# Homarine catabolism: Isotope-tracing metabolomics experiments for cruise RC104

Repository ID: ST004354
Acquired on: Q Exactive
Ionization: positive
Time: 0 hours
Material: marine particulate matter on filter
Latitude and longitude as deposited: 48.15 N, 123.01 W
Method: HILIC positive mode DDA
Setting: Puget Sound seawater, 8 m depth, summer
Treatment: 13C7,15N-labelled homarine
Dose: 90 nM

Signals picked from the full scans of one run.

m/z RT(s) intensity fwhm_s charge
88.022 1344 7.6e3 17 -
178.082 1345 7.7e3 34 -
308.990 1345 7.4e3 26 -
260.997 1345 7.2e3 13 -
75.094 1345 7.2e3 34 -
257.962 1345 6.8e3 14 -
167.154 1347 9.8e3 11 -
495.883 1347 7.5e3 48 -
103.551 1347 7.3e3 7 -
319.114 1348 1.1e4 21 -
197.017 1348 8.1e3 21 -
112.095 1348 7.3e3 27 -
280.998 1348 6.7e3 16 -
226.053 1349 8.9e3 75 -
375.116 1349 7.7e3 40 -
202.997 1349 7.4e3 7 -
353.981 1351 7.3e3 10 -
89.080 1351 6.7e3 31 -
147.092 1352 1.0e4 55 -
229.199 1352 7.8e3 9 -
237.954 1352 7.6e3 17 -
142.048 1354 1.3e4 9 -
230.084 1354 8.6e3 13 -
142.123 1354 7.7e3 27 -
138.969 1355 7.3e3 97 -
222.112 1357 7.4e3 8 -
253.965 1358 3.4e4 449 -
268.977 1358 8.5e3 15 -
221.987 1358 7.8e3 11 -
142.048 1359 2.0e4 7 -
214.971 1359 7.5e3 35 -
194.084 1361 5.0e4 141 -
418.951 1361 9.0e3 54 -
244.191 1362 9.9e3 50 -
222.952 1362 9.5e3 54 -
104.107 1362 7.2e3 15 -
140.082 1362 7.0e3 18 -
114.111 1363 1.3e4 108 -
434.929 1363 7.4e3 37 -
470.938 1363 7.0e3 13 -
136.971 1363 6.5e3 12 -
105.074 1365 7.1e3 27 -
140.015 1366 2.0e4 72 -
201.001 1366 9.4e3 125 -
112.095 1366 8.3e3 16 -
179.064 1366 7.5e3 30 -
123.394 1368 1.2e4 9 -
86.080 1368 1.1e4 28 -
642.886 1368 8.6e3 17 -
156.982 1369 2.4e4 11 -
199.996 1369 1.1e4 90 -
123.066 1369 1.0e4 145 -
198.001 1369 9.5e3 37 -
214.147 1369 6.8e3 9 -
260.997 1371 1.1e4 24 -
74.034 1371 6.8e3 17 -
135.102 1372 1.3e4 175 -
184.037 1372 8.9e3 49 -
202.997 1372 8.6e3 20 -
149.060 1372 7.3e3 10 -
309.954 1373 9.5e3 38 -
315.003 1373 7.7e3 13 -
543.941 1373 7.4e3 26 -
137.050 1373 7.2e3 17 -
240.985 1375 1.1e4 115 -
127.087 1375 1.0e4 17 -
252.144 1375 9.6e3 31 -
197.017 1375 8.8e3 20 -
131.118 1375 8.0e3 10 -
327.943 1375 6.7e3 8 -
312.016 1376 7.5e3 6 -
185.057 1376 6.7e3 27 -
203.993 1378 2.7e4 79 -
159.030 1378 2.2e4 62 -
184.032 1378 1.2e4 14 -
183.035 1378 1.1e4 22 -
111.541 1378 1.1e4 46 -
253.952 1378 1.0e4 84 -
214.902 1378 9.3e3 42 -
180.997 1378 9.0e3 61 -
87.056 1378 8.8e3 23 -
164.612 1378 6.7e3 19 -
498.950 1379 1.3e4 28 -
115.060 1379 1.1e4 27 -
117.102 1379 7.2e3 9 -
414.945 1379 7.0e3 14 -
274.998 1381 1.1e4 54 -
649.881 1381 1.0e4 48 -
226.024 1381 9.0e3 32 -
165.064 1382 4.8e4 24 -
436.342 1382 3.7e4 7 -
245.020 1382 1.3e4 45 -
179.054 1382 9.8e3 34 -
181.994 1382 9.0e3 25 -
219.971 1382 8.5e3 31 -
125.082 1382 7.2e3 11 -
226.180 1382 6.7e3 11 -
227.018 1384 4.5e4 87 -
419.315 1384 3.9e4 9 -
241.010 1384 8.5e3 30 -
